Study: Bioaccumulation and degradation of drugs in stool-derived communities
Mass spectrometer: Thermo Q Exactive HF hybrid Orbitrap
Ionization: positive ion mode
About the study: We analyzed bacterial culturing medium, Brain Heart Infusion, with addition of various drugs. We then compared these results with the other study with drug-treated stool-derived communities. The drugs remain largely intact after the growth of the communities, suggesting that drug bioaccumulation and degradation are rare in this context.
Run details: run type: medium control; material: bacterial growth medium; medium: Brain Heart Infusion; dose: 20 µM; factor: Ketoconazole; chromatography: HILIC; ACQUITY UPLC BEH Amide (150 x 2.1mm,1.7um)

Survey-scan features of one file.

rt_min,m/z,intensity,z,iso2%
0.50,327.1913,7.5e5,-,-
0.50,407.9461,5.7e5,-,-
0.50,342.9312,5.4e5,-,-
0.50,173.9847,5.3e5,-,-
0.50,597.0737,3.8e5,-,-
0.51,281.0219,3.1e6,-,-
0.51,166.0863,2.8e6,-,-
0.51,155.9742,1.8e6,-,-
0.51,215.0848,1.1e6,-,-
0.51,340.2228,1.1e6,-,-
0.51,253.1547,1.0e6,-,-
0.51,593.0779,9.6e5,-,-
0.51,384.3473,5.9e5,-,-
0.51,207.1241,4.7e5,-,-
0.51,74.0605,4.7e5,-,-
0.51,182.9754,4.0e5,-,-
0.51,349.1756,3.7e5,-,-
0.51,214.1437,3.6e5,-,-
0.51,269.1496,3.4e5,-,-
0.51,262.1073,3.4e5,-,-
0.52,164.0706,2.4e6,-,-
0.52,111.0204,1.7e6,-,-
0.52,264.1594,5.9e5,-,-
0.52,680.4801,4.3e5,-,-
0.52,218.1540,3.7e5,-,-
0.52,279.1593,3.5e5,-,-
0.52,99.5126,3.5e5,-,-
0.52,162.0662,4.5e6,-,-
0.52,114.0916,4.1e6,1,-
0.52,100.0760,3.7e6,-,-
0.52,86.0968,3.6e6,-,-
0.52,124.0870,3.5e6,-,-
0.52,257.1430,2.3e6,-,-
0.52,121.0762,2.0e6,-,-
0.52,155.0815,1.7e6,-,-
0.52,151.0866,1.4e6,-,-
0.52,166.0975,1.3e6,-,-
0.52,249.1012,5.9e5,-,-
0.52,373.9620,5.4e5,-,-
0.52,326.2076,4.9e5,-,-
0.52,158.1540,4.7e5,-,-
0.52,99.0140,4.4e5,-,-
0.52,338.3417,3.4e5,-,-
0.53,257.1859,3.8e6,1,-
0.53,356.2544,3.5e6,1,-
0.53,326.0798,2.2e6,1,-
0.53,144.1019,2.1e6,-,-
0.53,185.1284,1.9e6,1,-
0.53,271.2016,1.7e6,1,-
0.53,188.0740,1.4e6,-,-
0.53,239.1390,1.3e6,-,-
0.53,177.1023,1.3e6,-,-
0.53,194.1288,1.2e6,-,-
0.53,275.1389,1.2e6,1,-
0.53,398.2287,1.0e6,-,-
0.53,342.2388,9.3e5,-,-
0.53,158.1176,9.1e5,-,-
0.53,291.1703,9.0e5,-,-
0.53,109.0226,8.0e5,-,-
0.53,390.2388,7.1e5,-,-
0.53,343.2229,6.9e5,-,-
0.53,287.1601,6.6e5,-,-
0.53,212.1281,6.3e5,-,-
0.53,299.1601,6.3e5,-,-
0.53,267.1341,5.9e5,-,-
0.53,226.1074,5.5e5,-,-
0.53,305.1860,5.3e5,-,-
0.53,237.1234,4.9e5,-,-
0.53,367.1066,4.8e5,-,-
0.53,321.1809,4.7e5,-,-
0.53,265.1548,4.6e5,-,-
0.53,251.1390,4.5e5,-,-
0.53,289.1756,4.2e5,-,-
0.53,335.1965,4.1e5,-,-
0.53,238.1074,4.0e5,-,-
0.53,313.1757,3.8e5,-,-
0.53,215.1391,3.4e5,-,-
0.53,284.1393,3.9e6,-,-
0.53,169.0971,3.3e6,-,-
0.53,128.0707,2.3e6,-,-
0.53,97.0400,2.2e6,-,-
0.53,188.1281,1.8e6,-,-
0.53,231.1165,1.7e6,-,-
0.53,212.0917,1.6e6,-,-
0.53,285.1439,1.6e6,-,-
0.53,89.5071,1.5e6,-,-
0.53,236.1281,1.4e6,-,-
0.53,230.1389,1.3e6,-,-
0.53,310.0486,1.3e6,-,-
0.53,172.0968,1.3e6,-,-
0.53,233.1034,1.3e6,-,-
0.53,84.0812,1.2e6,-,-
0.53,98.0603,1.1e6,-,-
0.53,312.0640,1.1e6,-,-
0.53,452.1826,9.5e5,-,-
0.53,243.1703,9.5e5,-,-
0.53,171.1128,9.2e5,-,-
0.53,111.0555,7.7e5,-,-
0.53,211.1078,6.8e5,-,-
0.53,300.1344,6.7e5,-,-
0.53,303.0098,5.8e5,-,-
0.53,279.1704,5.2e5,-,-
0.53,150.0584,5.2e5,-,-
0.53,200.0918,4.8e5,-,-
0.53,324.1918,4.8e5,-,-
0.53,273.1445,4.8e5,-,-
0.53,223.1078,4.7e5,-,-
0.53,410.2284,4.3e5,-,-
0.53,185.0921,3.6e5,-,-
0.53,289.1578,3.5e5,-,-
0.53,368.0904,3.4e5,-,-
0.53,329.0052,3.4e5,-,-
0.54,384.2129,3.3e6,1,-
0.54,227.0113,1.6e6,-,-
0.54,116.0821,7.5e5,-,-
0.54,379.1865,4.6e5,-,-
0.54,120.0657,4.5e5,-,-
0.54,241.1184,3.7e5,-,-
0.54,185.9840,3.7e5,-,-
0.54,137.0710,3.6e5,-,-
0.54,439.2912,3.5e5,-,-
0.54,222.1123,3.5e5,-,-
0.54,360.1805,3.4e5,-,-
0.55,112.0759,1.9e6,-,-
0.55,169.0607,1.5e6,-,-
0.55,152.0342,1.5e6,-,-
0.55,301.2123,1.4e6,-,-
0.55,233.9882,1.0e6,-,-
0.55,239.1489,7.0e5,-,-
0.55,258.1456,6.8e5,-,-
0.55,300.2017,5.6e5,-,-
0.55,308.1340,5.4e5,-,-
0.55,406.1951,4.4e5,-,-
0.55,136.0618,3.8e5,-,-
0.55,117.0059,4.3e6,-,-
0.55,128.5139,4.2e6,-,-
0.55,217.9773,3.4e6,-,-
0.55,167.0815,1.5e6,-,-
0.55,108.0007,1.4e6,-,-
0.55,199.1441,1.2e6,-,-
0.55,241.0271,1.1e6,-,-
0.55,216.0877,1.1e6,-,-
0.55,453.3073,1.1e6,-,-
0.55,402.0748,7.6e5,-,-
0.55,180.1131,5.1e5,-,-
0.56,196.9566,3.8e6,-,-
0.56,175.9827,2.4e6,-,-
0.56,158.0634,2.2e6,-,-
0.56,134.9564,1.8e6,-,-
0.56,319.1863,1.6e6,-,-
0.56,176.9507,1.2e6,-,-
0.56,232.0640,6.9e5,-,-
0.56,398.2650,5.1e5,-,-
0.57,287.1966,3.9e6,-,-
0.57,147.0074,3.6e6,-,-
0.57,365.9030,3.4e6,-,-
0.57,252.1231,3.4e6,-,-
0.57,305.1706,1.1e6,-,-
0.57,198.1125,7.7e5,-,-
0.57,221.9733,2.8e6,-,-
0.57,324.8762,2.0e6,-,-
0.57,278.0143,1.0e6,-,-
0.57,135.0555,8.3e5,-,-
0.58,273.1808,1.3e6,-,-
0.58,111.0636,3.0e6,-,-
0.58,145.4890,2.3e6,-,-
0.59,402.8903,4.5e6,-,-
0.59,145.9857,4.0e6,-,-
0.59,165.5012,2.7e6,-,-
0.59,153.9931,2.2e6,-,-
0.59,118.4473,9.5e5,-,-
0.60,101.0035,4.8e6,-,-
0.60,143.9902,2.1e6,-,-
0.60,223.9684,1.4e6,-,-
0.60,297.9632,1.1e6,-,-
0.60,64.2396,9.7e5,-,-
0.60,81.0146,3.1e6,-,-
0.60,63.0070,2.4e6,-,-
0.60,255.9630,2.1e6,-,-
0.60,260.9559,2.0e6,-,-
0.60,161.0268,1.9e6,-,-
0.61,254.9646,4.2e6,-,-
0.61,373.0074,2.6e6,-,-
0.61,81.0043,2.2e6,-,-
0.61,246.9311,2.0e6,-,-
0.61,183.9948,1.8e6,-,-
0.62,257.9627,4.5e6,-,-
0.62,62.9905,3.1e6,-,-
0.62,65.9941,2.1e6,-,-
0.62,160.0343,4.4e6,-,-
0.62,83.0166,1.8e6,-,-
0.62,168.1019,1.5e6,-,-
0.63,197.1285,1.5e6,-,-
0.64,154.0863,3.8e6,-,-
0.65,62.0190,3.5e6,-,-
0.65,453.3074,1.7e6,-,-
0.65,181.0971,1.4e6,-,-
0.65,305.1707,4.2e6,-,-
0.65,115.0504,3.1e6,-,-
0.65,204.1232,2.0e6,-,-
